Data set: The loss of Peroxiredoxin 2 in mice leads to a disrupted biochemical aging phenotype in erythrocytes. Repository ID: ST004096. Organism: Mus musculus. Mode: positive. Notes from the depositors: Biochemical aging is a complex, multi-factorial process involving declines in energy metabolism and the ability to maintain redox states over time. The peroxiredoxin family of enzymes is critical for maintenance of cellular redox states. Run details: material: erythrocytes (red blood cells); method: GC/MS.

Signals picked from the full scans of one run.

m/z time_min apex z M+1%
431.3 17.21 8.7e4 - -
189.0 17.22 8.1e4 - -
327.6 17.22 7.6e4 - -
203.2 17.22 6.9e4 - -
354.7 17.23 1.0e5 - -
295.0 17.23 9.6e4 - -
117.2 17.23 8.1e4 - -
220.8 17.24 1.2e5 - -
132.5 17.24 1.0e5 - -
72.2 17.25 1.8e5 - -
87.2 17.25 7.0e4 - -
148.8 17.25 9.5e4 - -
131.1 17.26 7.4e4 - -
103.0 17.26 7.5e4 - -
59.1 17.27 9.0e4 - -
72.0 17.27 9.0e4 - -
204.6 17.27 1.2e5 - -
357.2 17.27 8.8e4 - -
220.6 17.27 8.2e4 - -
356.5 17.27 7.6e4 - -
135.4 17.28 1.0e5 - -
283.4 17.28 1.2e5 - -
295.1 17.28 7.0e4 - -
57.1 17.28 6.8e4 - -
204.1 17.29 8.9e4 - -
416.1 17.29 7.2e4 - -
399.0 17.29 6.8e4 - -
327.5 17.30 7.6e4 - -
266.4 17.30 7.4e4 - -
192.1 17.30 2.0e5 - -
340.1 17.30 7.9e4 - -
88.3 17.31 7.0e4 - -
279.8 17.31 1.1e5 - -
103.0 17.31 8.2e4 - -
503.4 17.31 7.4e4 - -
265.9 17.32 8.6e4 - -
339.7 17.32 7.8e4 - -
146.3 17.32 1.6e5 - -
194.2 17.32 8.8e4 - -
223.0 17.32 8.5e4 - -
135.3 17.32 7.7e4 - -
402.2 17.32 7.3e4 - -
205.8 17.33 2.2e5 - -
204.8 17.33 1.1e5 - -
328.1 17.33 6.8e4 - -
165.0 17.33 8.4e4 - -
357.2 17.33 7.1e4 - -
119.0 17.34 1.2e5 - -
148.0 17.34 8.0e4 - -
205.2 17.35 1.7e5 - -
132.5 17.35 1.1e5 - -
428.6 17.35 9.8e4 - -
190.2 17.35 7.7e4 - -
203.4 17.35 7.2e4 - -
280.4 17.35 1.2e5 - -
189.1 17.35 9.7e4 - -
325.9 17.35 8.5e4 - -
222.1 17.35 7.7e4 - -
145.2 17.35 7.7e4 - -
72.1 17.36 1.2e5 - -
340.2 17.36 8.3e4 - -
431.2 17.36 8.2e4 - -
134.0 17.36 7.0e4 - -
295.1 17.37 7.7e4 - -
329.1 17.37 6.9e4 - -
324.3 17.37 6.8e4 - -
220.6 17.38 8.2e4 - -
279.7 17.38 8.2e4 - -
69.1 17.39 8.0e4 - -
311.3 17.40 3.1e5 1 24
205.5 17.40 2.2e5 - -
176.9 17.40 1.3e5 - -
223.1 17.40 9.8e4 - -
401.2 17.40 8.0e4 - -
71.9 17.41 8.7e4 - -
222.2 17.41 6.8e4 - -
195.2 17.42 1.0e5 1 21
219.1 17.42 6.9e4 - -
96.7 17.42 6.9e4 - -
177.1 17.43 1.3e5 - -
204.5 17.43 1.5e5 - -
325.0 17.44 1.8e5 - -
97.0 17.44 1.1e5 - -
149.1 17.44 1.0e5 - -
268.0 17.44 8.7e4 - -
205.1 17.45 1.8e5 - -
146.4 17.45 1.3e5 - -
71.1 17.45 8.2e4 - -
115.1 17.45 8.0e4 - -
77.1 17.45 7.4e4 - -
280.1 17.45 1.1e5 - -
210.2 17.45 7.5e4 - -
189.1 17.45 8.4e4 - -
148.3 17.46 1.2e5 - -
223.2 17.46 6.9e4 - -
117.1 17.46 6.8e4 - -
284.1 17.46 7.6e4 - -
179.1 17.48 1.0e5 - -
279.6 17.48 9.0e4 - -
134.9 17.48 8.8e4 - -
265.8 17.48 7.3e4 - -
76.8 17.48 7.0e4 - -
135.2 17.48 1.3e5 - -
220.8 17.48 1.0e5 - -
146.0 17.48 8.7e4 - -
219.2 17.49 8.1e4 - -
71.1 17.49 7.1e4 - -
280.5 17.50 2.7e5 - -
325.7 17.50 1.1e5 - -
339.4 17.50 1.1e5 - -
134.1 17.50 9.4e4 - -
132.4 17.50 8.9e4 - -
253.0 17.50 8.4e4 - -
195.2 17.50 7.2e4 - -
266.2 17.50 1.1e5 - -
295.3 17.50 8.1e4 - -
415.0 17.50 1.1e5 - -
430.1 17.50 1.1e5 - -
197.1 17.50 7.7e4 - -
401.1 17.51 1.1e5 - -
190.2 17.51 9.1e4 - -
179.3 17.51 8.1e4 - -
146.2 17.52 1.0e5 - -
72.1 17.52 1.1e5 - -
269.2 17.52 7.5e4 - -
344.2 17.52 6.8e4 - -
59.1 17.53 9.1e4 - -
268.1 17.53 8.1e4 - -
220.7 17.54 7.9e4 - -
249.1 17.54 1.4e5 - -
356.1 17.54 1.0e5 - -
96.8 17.55 1.1e5 - -
428.9 17.55 1.3e5 - -
340.2 17.55 1.1e5 - -
115.2 17.55 7.1e4 - -
162.8 17.55 7.5e4 - -
267.1 17.56 2.3e5 - -
431.2 17.56 7.9e4 - -
96.0 17.57 3.0e5 - -
205.6 17.57 2.3e5 - -
325.1 17.57 2.5e5 - -
103.0 17.57 8.4e4 - -
342.9 17.57 7.9e4 - -
204.0 17.57 7.8e4 - -
313.2 17.57 7.7e4 - -
145.2 17.58 8.4e4 - -
69.2 17.58 7.7e4 - -
415.0 17.59 1.2e5 - -
146.3 17.59 1.1e5 - -
251.0 17.59 8.6e4 - -
203.1 17.59 7.0e4 - -
205.1 17.60 1.4e5 - -
279.8 17.60 7.6e4 - -
77.1 17.60 7.6e4 - -
430.6 17.60 7.4e4 - -
325.9 17.60 9.6e4 - -
179.0 17.60 8.1e4 - -
197.2 17.60 7.2e4 - -
328.1 17.60 8.5e4 - -
343.6 17.61 6.9e4 - -
55.1 17.61 7.5e4 - -
284.4 17.61 7.0e4 - -
132.7 17.62 1.6e5 - -
204.4 17.62 1.0e5 - -
326.2 17.63 1.0e5 - -
248.8 17.63 7.4e4 - -
342.9 17.63 1.1e5 - -
131.0 17.63 7.6e4 - -
177.0 17.64 1.3e5 - -
163.0 17.64 8.9e4 - -
96.6 17.65 1.3e5 - -
210.2 17.65 9.5e4 - -
135.3 17.65 9.5e4 - -
190.3 17.65 8.6e4 - -
176.4 17.65 7.4e4 - -
428.8 17.65 1.4e5 - -
338.8 17.65 1.0e5 - -
253.1 17.66 7.8e4 - -
265.1 17.66 1.7e5 - -
192.3 17.66 1.3e5 - -
102.9 17.66 9.2e4 - -
489.3 17.66 7.3e4 - -
205.9 17.68 2.2e5 - -
354.5 17.68 9.6e4 - -
195.1 17.68 8.1e4 - -
74.8 17.69 1.6e5 - -
117.1 17.69 1.0e5 - -
265.9 17.69 9.5e4 - -
71.4 17.70 7.1e4 - -
177.1 17.70 9.8e4 - -
190.0 17.70 8.8e4 - -
202.8 17.70 6.9e4 - -
324.6 17.70 6.8e4 - -
135.0 17.70 1.1e5 - -
430.2 17.71 1.1e5 - -
251.1 17.71 8.4e4 - -
115.0 17.71 7.0e4 - -
399.3 17.72 7.2e4 - -
149.3 17.72 9.1e4 - -
221.2 17.73 1.6e5 - -
